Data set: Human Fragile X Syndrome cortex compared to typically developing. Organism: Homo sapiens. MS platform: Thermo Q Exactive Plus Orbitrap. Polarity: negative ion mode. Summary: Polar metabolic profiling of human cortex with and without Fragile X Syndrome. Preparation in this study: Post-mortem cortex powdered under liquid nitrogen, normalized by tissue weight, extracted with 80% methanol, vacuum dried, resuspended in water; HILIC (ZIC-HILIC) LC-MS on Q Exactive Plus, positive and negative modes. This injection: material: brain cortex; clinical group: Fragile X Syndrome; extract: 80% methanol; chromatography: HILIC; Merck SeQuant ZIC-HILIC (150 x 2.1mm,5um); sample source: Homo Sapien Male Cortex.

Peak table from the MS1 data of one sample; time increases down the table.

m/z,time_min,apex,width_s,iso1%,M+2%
112.970,4.63,4.7e4,19,-,-
456.236,4.63,4.5e4,38,-,-
446.204,4.63,3.7e4,30,-,-
274.141,4.65,5.7e4,71,-,-
144.066,4.68,1.1e5,39,-,-
113.047,4.68,8.4e4,20,-,-
355.046,4.68,7.4e4,12,7,-
484.156,4.68,4.3e4,15,18,-
216.087,4.70,1.8e5,33,-,-
84.950,4.70,1.7e5,4,-,-
131.035,4.70,1.6e5,6,-,-
470.159,4.70,1.0e5,12,23,-
146.024,4.70,7.6e4,191,-,-
461.190,4.70,5.6e4,17,-,-
112.039,4.70,5.1e4,43,-,-
146.035,4.70,4.6e4,7,-,-
189.059,4.70,4.3e4,23,-,-
416.168,4.70,3.9e4,58,-,-
139.006,4.70,3.8e4,35,-,-
201.077,4.70,3.8e4,14,-,-
160.051,4.70,3.8e4,9,-,-
156.056,4.70,3.6e4,12,-,-
142.050,4.72,2.9e5,32,-,-
129.018,4.72,2.2e5,65,-,-
168.049,4.72,4.8e4,181,-,-
180.033,4.72,3.4e4,30,-,-
146.045,4.75,2.7e5,37,-,-
148.006,4.75,1.7e5,23,-,-
144.029,4.75,8.4e4,35,-,-
231.098,4.75,5.8e4,32,-,-
169.061,4.75,5.0e4,26,-,-
306.058,4.75,2.9e5,29,12,-
433.104,4.77,1.0e5,26,-,-
392.078,4.77,6.2e4,13,-,-
203.001,4.77,4.6e4,16,-,-
213.143,4.77,3.6e4,166,-,-
417.163,4.80,6.9e4,23,-,-
100.039,4.80,6.2e4,37,-,-
281.018,4.80,4.3e4,18,-,-
111.015,4.80,4.0e4,7,-,-
305.037,4.80,6.0e4,19,-,-
220.146,4.82,4.5e4,22,-,-
481.194,4.82,8.2e4,29,-,-
430.123,4.82,6.5e4,13,-,-
431.179,4.82,5.1e4,25,-,-
265.044,4.84,2.4e5,20,-,-
190.017,4.84,9.0e4,20,-,-
509.114,4.84,8.1e4,13,-,-
200.056,4.84,7.2e4,24,-,-
454.150,4.84,6.8e4,22,21,-
386.121,4.84,5.7e4,25,-,-
112.016,4.84,4.8e4,22,-,-
119.024,4.84,3.8e4,12,-,-
173.008,4.84,3.4e4,26,-,-
555.239,4.85,4.7e4,30,-,-
110.024,4.87,9.5e4,29,-,-
434.142,4.87,9.4e4,20,-,-
198.113,4.87,7.2e4,22,-,-
164.064,4.87,5.7e4,13,-,-
460.158,4.87,5.4e4,22,-,-
569.254,4.87,5.2e4,28,35,-
140.071,4.87,4.9e4,78,-,-
330.024,4.87,4.6e4,17,-,-
103.998,4.87,4.0e4,50,-,-
112.076,4.87,3.2e4,17,-,-
494.122,4.87,1.6e5,21,-,-
496.122,4.87,1.2e5,22,-,-
328.027,4.89,1.4e5,17,-,-
152.034,4.89,4.7e4,20,-,-
426.124,4.90,7.7e4,18,20,-
135.044,4.92,1.3e5,24,-,-
488.136,4.92,7.9e4,16,-,-
189.003,4.92,5.0e4,36,-,-
84.008,4.92,4.7e4,23,-,-
443.075,4.92,3.5e4,23,-,-
90.970,4.92,3.2e4,14,-,-
413.168,4.92,3.2e4,25,20,-
425.014,4.94,1.0e5,26,19,-
163.039,4.94,9.1e4,23,-,-
125.034,4.94,4.9e4,14,-,-
114.018,4.94,4.8e4,13,-,-
165.018,4.94,4.7e4,118,-,-
111.023,4.94,3.9e4,12,-,-
174.040,4.94,3.4e4,17,-,-
322.092,4.96,6.6e4,13,14,-
167.057,4.96,5.8e4,185,-,-
288.090,4.96,4.8e4,10,30,-
423.065,4.96,4.5e4,11,-,-
197.005,4.96,4.4e4,16,-,-
422.088,4.96,4.3e4,19,-,-
138.055,4.96,3.6e4,36,-,-
255.100,4.96,3.3e4,4,-,-
245.078,4.97,1.6e5,23,13,-
401.083,4.99,2.2e5,13,-,-
156.066,4.99,2.2e5,37,-,-
196.028,4.99,1.5e5,26,-,-
93.016,4.99,4.7e4,50,-,-
162.957,4.99,4.3e4,52,-,-
400.136,4.99,3.8e4,22,-,-
279.068,4.99,8.4e4,10,-,-
145.051,5.01,3.2e5,11,-,-
133.051,5.01,1.4e5,10,-,-
122.035,5.01,1.2e5,11,-,-
134.071,5.01,4.8e4,11,-,-
124.039,5.01,4.2e4,16,-,-
402.086,5.02,3.5e4,15,-,-
131.035,5.04,2.4e5,10,-,-
90.008,5.04,2.3e5,139,-,-
120.056,5.04,2.3e5,10,-,-
130.040,5.04,2.2e5,10,-,-
157.051,5.04,2.0e5,10,-,-
121.051,5.04,1.9e5,10,-,-
171.067,5.04,1.8e5,11,-,-
148.050,5.04,1.8e5,10,-,-
105.045,5.04,1.7e5,10,-,-
134.035,5.04,1.7e5,10,-,-
118.040,5.04,1.6e5,10,-,-
136.050,5.04,1.4e5,11,-,-
159.067,5.04,1.4e5,11,-,-
107.024,5.04,1.2e5,11,-,-
146.071,5.04,1.2e5,10,-,-
147.067,5.04,1.1e5,11,-,-
173.081,5.04,1.1e5,30,-,-
175.062,5.04,1.0e5,10,-,-
404.131,5.04,9.4e4,21,26,-
144.056,5.04,9.1e4,11,-,-
162.066,5.04,8.4e4,11,-,-
189.077,5.04,8.2e4,10,-,-
213.089,5.04,7.9e4,9,-,-
198.078,5.04,7.9e4,11,-,-
177.077,5.04,7.9e4,10,-,-
160.051,5.04,6.9e4,4,-,-
138.066,5.04,6.8e4,13,-,-
149.046,5.04,6.5e4,10,-,-
161.082,5.04,6.0e4,9,-,-
228.089,5.04,6.0e4,6,-,-
235.076,5.04,5.9e4,46,-,-
93.008,5.04,5.8e4,24,-,-
146.035,5.04,5.6e4,10,-,-
225.089,5.04,5.5e4,10,-,-
210.078,5.04,5.3e4,10,-,-
108.055,5.04,5.3e4,10,-,-
202.073,5.04,5.2e4,9,-,-
165.077,5.04,5.1e4,4,-,-
94.029,5.04,4.6e4,6,-,-
135.055,5.04,4.3e4,10,-,-
333.094,5.04,4.3e4,13,-,-
96.055,5.04,3.9e4,14,-,-
126.091,5.04,3.7e4,39,-,-
148.043,5.04,3.5e4,6,-,-
250.145,5.04,3.2e4,16,-,-
340.083,5.06,2.4e5,13,-,-
89.019,5.06,2.3e5,10,-,-
559.104,5.06,5.6e4,10,20,-
90.029,5.06,5.4e4,9,-,-
304.151,5.06,3.9e4,47,-,-
113.034,5.06,3.7e4,6,-,-
174.022,5.06,3.4e4,10,-,-
437.068,5.06,1.6e5,14,21,-
447.174,5.06,1.2e5,20,-,-
88.996,5.08,1.8e5,4,-,-
135.024,5.08,1.7e5,17,-,-
343.095,5.08,9.6e4,14,-,-
294.049,5.08,6.2e4,18,-,-
436.072,5.08,4.4e4,13,-,-
77.968,5.08,4.0e4,29,-,-
112.076,5.08,3.8e4,7,-,-
166.065,5.08,3.6e4,37,-,-
525.184,5.08,3.4e4,25,-,-
253.131,5.09,1.5e5,33,18,-
315.034,5.09,1.3e5,27,15,-
229.052,5.09,6.7e4,13,-,-
189.064,5.11,1.0e5,7,-,-
134.979,5.11,6.2e4,9,-,-
72.992,5.11,5.4e4,9,-,-
104.042,5.11,5.0e4,10,-,-
315.168,5.11,3.5e4,61,-,-
123.044,5.13,1.7e5,18,-,-
206.049,5.13,8.4e4,23,-,-
96.976,5.13,5.7e4,99,-,-
200.061,5.13,5.0e4,11,-,-
175.010,5.13,4.7e4,20,-,-
261.109,5.13,3.3e4,24,-,-
281.114,5.13,1.5e5,40,-,-
281.126,5.15,2.2e5,17,-,-
346.119,5.15,1.8e5,21,-,-
116.034,5.15,1.1e5,31,-,-
172.986,5.15,1.1e5,21,-,-
135.014,5.15,8.2e4,7,-,-
213.143,5.15,4.2e4,7,-,-
145.051,5.18,2.7e5,4,-,-
157.051,5.18,2.2e5,6,-,-
148.051,5.18,1.9e5,4,-,-
223.028,5.18,1.3e5,10,-,-
258.079,5.18,1.2e5,23,-,-
107.043,5.18,1.1e5,4,-,-
237.088,5.18,9.6e4,26,-,-
126.030,5.18,8.5e4,7,-,-
467.047,5.18,7.2e4,12,14,-
117.035,5.18,6.2e4,17,-,-
185.154,5.18,6.0e4,189,-,-
127.075,5.18,5.1e4,10,-,-
96.968,5.18,5.1e4,23,-,-
135.018,5.18,4.6e4,6,-,-
154.946,5.18,3.9e4,10,-,-
242.104,5.18,3.8e4,4,-,-
135.944,5.18,3.6e4,6,-,-
331.162,5.18,3.6e4,46,-,-
161.045,5.18,3.3e4,6,-,-
349.953,5.18,3.2e4,6,-,-
293.039,5.18,3.9e4,21,-,-
451.073,5.20,2.5e5,15,21,-
609.094,5.20,7.3e4,13,20,-
75.007,5.20,6.9e4,24,-,-
134.022,5.20,5.3e4,11,-,-
473.055,5.20,4.9e4,19,-,-
331.008,5.20,4.4e4,24,-,-
301.152,5.20,4.0e4,26,-,-
219.044,5.20,3.9e4,9,-,-
402.151,5.20,3.3e4,4,-,-
318.082,5.21,3.3e4,21,-,-
244.130,5.22,2.6e5,28,11,-
173.092,5.22,2.2e5,83,-,-
251.104,5.22,1.6e5,19,26,-
311.026,5.22,9.2e4,16,-,-
328.040,5.22,9.0e4,14,-,-
95.979,5.22,8.4e4,191,-,-
276.102,5.22,7.4e4,22,-,-
301.121,5.22,6.1e4,23,10,-
234.956,5.22,5.3e4,13,-,-
247.045,5.22,4.5e4,16,-,-
350.109,5.22,3.8e4,24,-,-
201.112,5.22,3.8e4,6,-,-
271.070,5.23,3.4e4,10,-,-
282.129,5.23,3.2e4,16,-,-
429.078,5.23,3.2e4,17,27,-
89.050,5.25,3.2e5,4,-,-
89.028,5.25,3.0e5,6,-,-
187.032,5.25,2.1e5,13,-,-
213.008,5.25,1.8e5,14,-,-
161.064,5.25,5.9e4,24,-,-
213.185,5.25,5.0e4,11,-,-
348.057,5.25,4.9e4,20,-,-
337.016,5.25,4.6e4,28,-,-
344.183,5.25,4.5e4,30,-,-
504.140,5.25,4.5e4,20,-,-
288.096,5.25,3.9e4,16,-,-
347.123,5.25,3.7e4,14,-,-
250.039,5.27,2.7e5,26,-,-
309.026,5.27,1.9e5,20,31,-
189.064,5.27,1.3e5,11,-,-
134.035,5.27,1.0e5,6,-,-
252.965,5.27,6.0e4,13,-,-
326.082,5.27,4.6e4,24,-,-
223.009,5.27,3.8e4,21,-,-
300.125,5.27,3.6e4,4,-,-
257.083,5.27,3.4e4,21,-,-
287.990,5.30,2.3e5,22,-,-
191.061,5.30,8.5e4,18,-,-
187.124,5.30,8.1e4,14,-,-
159.066,5.30,8.0e4,10,-,-
154.061,5.30,8.0e4,13,-,-
135.081,5.30,6.4e4,18,-,-
197.075,5.30,5.9e4,6,-,-
237.005,5.30,4.6e4,16,-,-
361.124,5.30,4.4e4,16,-,-
258.921,5.30,3.9e4,22,-,-
244.065,5.30,3.8e4,4,-,-
610.793,5.30,3.7e4,3,-,-
262.087,5.30,3.4e4,18,-,-
229.083,5.30,3.3e4,16,-,-
226.968,5.32,7.7e4,19,-,-
204.106,5.32,7.6e4,18,-,-
187.016,5.32,7.0e4,14,-,-
290.983,5.32,6.5e4,20,-,-
717.693,5.32,5.7e4,6,-,-
295.228,5.32,3.8e4,7,-,-
424.134,5.32,3.4e4,16,-,-
129.018,5.34,2.3e5,7,-,-
135.025,5.34,1.8e5,6,-,-
375.104,5.34,1.5e5,14,14,-
348.953,5.34,8.2e4,23,-,-
293.126,5.34,7.3e4,30,-,-
583.115,5.34,6.8e4,11,23,-
296.100,5.34,5.4e4,16,-,-
390.134,5.34,5.1e4,16,-,-
445.056,5.34,4.7e4,18,-,-
175.010,5.34,4.7e4,6,-,-
154.946,5.34,3.8e4,7,-,-
287.059,5.34,3.7e4,4,-,-
520.114,5.34,3.4e4,4,-,-
271.975,5.37,1.7e5,24,-,-
272.972,5.37,1.2e5,23,-,-
186.958,5.37,9.1e4,14,-,-
272.980,5.37,6.5e4,20,-,-
136.996,5.37,4.9e4,6,-,-
134.980,5.37,4.7e4,6,-,-
342.567,5.37,3.4e4,10,-,-
223.016,5.37,3.4e4,4,-,-
290.115,5.37,3.2e4,4,-,-
289.986,5.37,9.3e4,20,19,-
686.142,5.37,5.8e4,19,26,-
192.001,5.39,1.3e5,26,-,-
925.717,5.39,7.3e4,18,-,-
222.011,5.39,4.9e4,7,-,-
357.089,5.39,4.8e4,43,-,-
249.150,5.39,4.4e4,4,-,-
255.243,5.39,4.3e4,4,-,-
242.220,5.39,3.8e4,18,-,-
270.252,5.39,3.5e4,4,-,-
283.252,5.39,3.4e4,4,-,-
314.105,5.39,3.5e4,17,-,-
172.061,5.41,2.0e5,27,-,-
245.047,5.41,7.2e4,13,-,-
211.008,5.41,6.6e4,14,-,-
227.086,5.41,6.4e4,18,-,-
167.057,5.41,5.3e4,6,-,-
317.125,5.41,4.0e4,37,-,-
232.028,5.41,3.7e4,11,-,-
253.144,5.41,3.6e4,4,-,-
288.108,5.41,3.5e4,10,-,-
257.176,5.41,3.5e4,17,-,-
425.094,5.42,2.8e5,11,21,3
286.056,5.44,1.6e5,10,-,-
172.957,5.44,1.1e5,26,-,-
270.080,5.44,5.9e4,14,-,-
239.065,5.44,5.3e4,17,-,-
366.963,5.44,5.1e4,18,-,-
220.178,5.44,4.5e4,4,-,-
441.068,5.44,3.9e4,13,-,-
447.076,5.44,4.0e4,11,-,-
315.101,5.46,1.5e5,17,11,-
322.041,5.46,7.2e4,8,-,-
84.044,5.46,7.1e4,14,-,-
238.108,5.46,5.4e4,4,-,-
241.181,5.46,4.1e4,4,-,-
285.207,5.46,3.4e4,4,-,-
225.185,5.46,3.4e4,4,-,-
251.969,5.46,3.2e4,4,-,-
461.079,5.47,1.1e5,13,21,-
372.105,5.47,5.3e4,17,19,-
460.083,5.47,4.4e4,14,-,-
368.108,5.47,4.3e4,13,-,-
145.051,5.48,3.4e5,4,-,-
233.084,5.48,1.3e5,13,6,-
114.023,5.48,1.1e5,27,-,-
222.015,5.48,7.7e4,13,-,-
261.066,5.48,7.6e4,27,-,-
279.060,5.48,6.8e4,13,14,-
159.102,5.48,4.6e4,7,-,-
371.047,5.49,3.3e4,18,-,-
89.032,5.51,3.1e5,13,-,-
201.057,5.51,2.2e5,14,-,-
89.029,5.51,2.2e5,6,-,-
366.095,5.51,7.9e4,16,-,-
133.030,5.51,6.8e4,4,-,-
154.061,5.51,6.8e4,13,-,-
185.117,5.51,6.0e4,20,-,-
244.051,5.51,4.5e4,4,-,-
639.129,5.51,3.4e4,30,-,-
364.095,5.53,1.6e5,14,-,-
128.029,5.53,8.1e4,6,-,-
89.009,5.53,8.1e4,6,-,-
289.038,5.53,5.7e4,22,-,-
435.173,5.53,4.9e4,16,-,-
235.039,5.54,5.5e4,17,-,-
217.052,5.56,2.1e5,11,-,-
917.481,5.56,9.0e4,52,67,-
216.056,5.56,4.6e4,9,-,-
123.044,5.58,1.9e5,59,12,-
261.079,5.58,7.7e4,15,-,-
112.984,5.58,6.6e4,154,-,-
110.035,5.58,3.4e4,11,-,-
247.063,5.58,2.3e5,11,-,-
128.029,5.60,1.2e5,9,-,-
164.082,5.60,8.8e4,27,-,-
105.045,5.60,7.2e4,4,-,-
246.067,5.60,6.7e4,10,-,-
247.093,5.60,6.6e4,21,-,-
217.091,5.60,5.3e4,10,-,-
579.119,5.60,4.1e4,16,24,-
185.100,5.60,4.0e4,9,-,-
152.001,5.60,3.8e4,13,-,-
231.098,5.60,3.3e4,24,-,-
129.018,5.63,3.2e5,17,-,-
115.075,5.63,2.7e5,92,-,-
302.000,5.63,9.1e4,30,-,-
171.066,5.63,7.8e4,11,-,-
151.006,5.63,6.5e4,23,-,-
135.044,5.63,5.7e4,10,-,-
181.036,5.63,5.1e4,7,-,-
168.049,5.63,5.1e4,78,-,-
110.071,5.63,4.0e4,7,-,-
848.202,5.63,3.3e4,6,-,-
127.075,5.63,3.2e4,19,-,-
485.164,5.63,1.7e5,19,-,-
143.107,5.65,2.7e5,307,-,-
266.934,5.65,4.9e4,6,-,-
220.146,5.65,4.7e4,4,-,-
113.023,5.65,3.5e4,11,-,-
